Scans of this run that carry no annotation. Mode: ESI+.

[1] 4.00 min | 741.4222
m/z 183.118:4  211.119:4  227.093:11  231.146:6  255.093:48  256.094:10  283.089:96  284.092:13  380.149:100  381.151:29  382.156:3  441.300:3  465.244:15  466.246:4  473.276:4  493.240:26  494.242:7  606.326:6

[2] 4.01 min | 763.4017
m/z 110.028:4  120.039:5  211.117:5  212.078:7  226.071:5  229.130:11  244.108:16  283.093:5  294.143:23  322.141:100  323.145:21  382.156:4  440.242:14  463.286:11  664.336:11  745.388:7  746.398:4  763.405:65

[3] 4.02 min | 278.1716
m/z 91.007:48  105.026:62  115.012:14  117.029:77  129.031:30  155.051:53  178.047:33  179.054:37  191.056:100  192.062:30  203.058:34  204.065:42  205.074:73  217.075:17  218.084:78  233.110:82  234.112:16  278.172:38

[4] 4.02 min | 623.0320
m/z 289.924:5  331.939:6  351.948:5  353.940:5  393.959:18  413.968:9  415.965:9  455.981:15  457.975:4  475.987:18  477.983:28  540.003:88  541.006:9  558.014:29  623.031:100

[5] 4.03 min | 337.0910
m/z 70.014:34  84.033:30  110.029:100  120.040:26  129.062:28  130.051:16  144.009:29  147.076:19  148.963:8  155.057:10  166.973:8  168.080:10  217.107:11  221.115:7  244.144:36  266.143:12  274.953:7  337.090:19

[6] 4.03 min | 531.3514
m/z 70.012:3  110.029:8  116.031:3  127.048:3  129.063:4  135.079:5  136.041:2  155.049:4  227.085:3  229.134:5  235.096:47  236.098:5  237.111:6  280.993:2  302.081:5  513.339:7  514.342:2  531.351:100

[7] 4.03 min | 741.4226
m/z 86.048:15  120.040:6  129.063:9  211.121:17  227.093:9  229.130:16  231.146:9  255.091:57  256.094:9  263.122:9  283.090:92  284.094:22  380.150:100  381.150:28  441.298:11  465.243:10  493.236:31  494.247:13

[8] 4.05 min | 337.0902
m/z 70.012:25  83.997:7  84.032:29  92.997:7  110.029:100  120.041:15  129.064:24  130.047:10  147.078:20  155.059:9  184.083:8  217.109:8  226.131:9  244.144:37  248.124:9  249.110:7  266.142:8  337.090:16

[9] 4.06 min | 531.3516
m/z 110.028:9  116.028:6  129.063:5  155.045:4  169.102:3  229.132:7  235.095:41  236.098:9  277.125:3  279.174:100  280.175:7  280.991:4  302.083:5  513.341:5  531.351:79

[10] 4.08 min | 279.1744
m/z 91.008:48  98.930:25  105.027:58  117.028:47  129.033:22  155.051:40  179.054:27  191.057:100  192.063:29  193.073:24  201.019:45  203.059:23  204.067:29  205.074:44  218.085:77  219.032:39  233.111:73  279.173:36

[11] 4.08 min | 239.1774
m/z 67.001:13  79.005:51  81.021:12  91.007:60  93.023:100  94.027:11  95.039:16  98.930:53  105.027:41  107.042:47  109.058:13  116.944:37  119.045:13  121.060:28  133.063:24  134.959:18  147.082:13  163.115:39

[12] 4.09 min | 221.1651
m/z 79.004:9  91.008:26  93.024:23  98.931:31  105.026:12  107.041:10  116.944:14  133.062:12  134.958:9  144.008:9  152.969:11  169.002:10  170.980:8  190.973:61  195.019:14  207.006:69  208.985:100  209.987:11

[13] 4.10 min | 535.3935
m/z 70.013:6  84.031:5  102.013:4  110.029:9  116.028:5  125.032:4  129.063:7  226.131:4  271.002:4  279.175:100  280.179:20  280.986:5  281.188:3  302.085:4  312.141:3  320.117:4  532.351:6  533.369:11

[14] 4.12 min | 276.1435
m/z 98.929:19  102.012:15  104.009:69  117.028:23  127.073:13  132.993:100  134.960:14  150.023:67  152.108:19  155.051:23  179.052:12  182.124:12  191.056:27  204.067:12  205.072:13  218.081:20  228.136:28  233.110:21

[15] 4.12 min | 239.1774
m/z 79.004:10  81.020:9  91.008:20  93.023:37  95.038:7  98.930:100  105.026:13  107.042:25  116.945:46  119.043:5  121.060:9  133.061:7  134.959:28  147.079:7  152.970:10  157.979:6  163.115:9  194.972:8

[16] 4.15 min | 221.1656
m/z 71.900:24  79.004:23  84.911:22  91.009:28  93.024:52  98.930:100  107.043:18  116.946:97  117.948:24  131.935:24  134.959:36  137.933:42  152.967:18  190.973:30  207.008:31  208.981:83

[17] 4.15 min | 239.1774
m/z 71.899:4  81.021:11  91.008:17  93.023:23  95.039:6  98.930:100  105.002:5  105.025:10  107.040:17  116.945:78  121.059:10  133.063:7  134.958:39  135.077:5  147.081:8  152.970:18  163.116:11  194.975:6

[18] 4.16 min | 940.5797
m/z 200.074:40  217.093:31  270.222:18  271.121:52  274.122:23  298.220:60  370.201:14  427.222:22  497.328:41  498.333:23  554.354:25  568.369:100  569.370:52  572.301:27  643.339:26  667.441:34  668.440:17  724.467:35

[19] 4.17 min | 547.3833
m/z 86.047:3  110.029:9  120.040:2  129.064:5  155.048:3  166.028:3  178.101:3  179.108:2  223.130:4  229.129:3  251.129:46  252.133:9  279.213:2  406.300:6  462.288:3  519.393:3  529.375:5  547.383:100

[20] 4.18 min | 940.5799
m/z 200.075:33  217.092:35  270.220:31  271.121:40  274.121:29  298.220:86  427.218:34  497.327:54  554.350:96  568.368:100  569.372:30  572.304:25  643.340:28  653.423:45  654.430:22  667.441:60  724.468:50  725.463:26

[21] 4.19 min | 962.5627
m/z 211.117:5  263.118:3  272.124:4  276.122:3  320.115:5  360.177:4  383.177:4  568.373:6  569.377:3  588.300:3  668.433:3  962.562:100

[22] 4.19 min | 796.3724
m/z 136.034:5  157.065:3  183.058:4  217.110:6  245.094:37  246.094:7  280.123:5  308.123:100  309.128:20  310.127:3  313.138:3  392.174:4  489.229:22  490.235:4

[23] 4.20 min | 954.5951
m/z 200.075:19  217.093:26  270.223:13  271.121:25  298.221:42  299.225:8  369.264:14  370.197:26  386.290:9  441.238:16  497.329:41  498.331:13  568.368:100  569.372:27  667.442:57  668.446:20  738.479:46  739.483:18

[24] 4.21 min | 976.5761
m/z 326.188:1  329.170:1  336.233:1  418.197:1  487.250:1  537.208:1  568.358:1  632.315:1  732.457:1  776.375:1  778.345:1  792.368:1  875.514:1  914.584:2  935.547:1  958.561:1  959.583:1  976.577:100

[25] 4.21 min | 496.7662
m/z 339.186:51  368.159:14  374.706:14  375.207:32  378.679:24  379.177:15  387.687:26  437.236:26  446.243:88  446.743:41  447.239:19  447.749:17  457.253:14  465.767:93  466.268:64  466.764:24  487.763:14  496.765:100

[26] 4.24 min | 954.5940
m/z 200.076:19  217.092:29  270.222:16  271.120:25  298.221:36  299.156:10  369.263:10  370.198:28  441.236:19  459.252:9  497.328:44  498.332:15  568.369:100  569.373:34  667.440:60  668.445:27  738.481:46  739.483:22

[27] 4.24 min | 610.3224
m/z 70.013:16  110.029:8  114.013:7  144.009:50  183.120:31  211.120:17  229.131:88  230.135:9  257.108:51  258.109:12  285.104:25  326.194:100  327.198:29  382.168:47  383.171:12  607.314:8  607.401:18  608.405:9

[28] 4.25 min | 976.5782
m/z 129.062:2  201.094:2  395.077:2  633.304:2  851.198:2  976.580:100

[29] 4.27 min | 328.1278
m/z 149.024:7  208.070:6  238.087:37  239.097:6  245.097:16  246.103:5  257.097:21  258.105:6  259.095:15  268.102:70  269.104:16  275.111:18  277.109:5  280.101:10  287.112:7  289.109:14  298.115:100  299.118:11

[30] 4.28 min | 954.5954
m/z 200.074:27  217.093:28  270.231:11  271.122:10  288.138:9  298.222:41  370.197:20  424.218:11  441.236:18  497.330:41  568.367:100  569.369:24  570.368:14  586.320:9  667.442:48  668.446:24  738.479:49  739.494:11

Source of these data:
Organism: Pseudomonas fluorescens
MS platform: impact HD
Study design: Four DSMZ bacterial strains were cultured in four DSMZ media at two temperatures and extracted with methanol or water by C18 SPE. The exometabolome was profiled by LC-MS/MS to validate the predicted ngercheumicin nonribosomal peptide cluster of Photobacterium galatheae.
Sample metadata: extract: methanol; strain: DSM 106121; medium: DSMZ medium 1; setting: growth temperature 28 C
Data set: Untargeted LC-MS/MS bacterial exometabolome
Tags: Natural products
MassIVE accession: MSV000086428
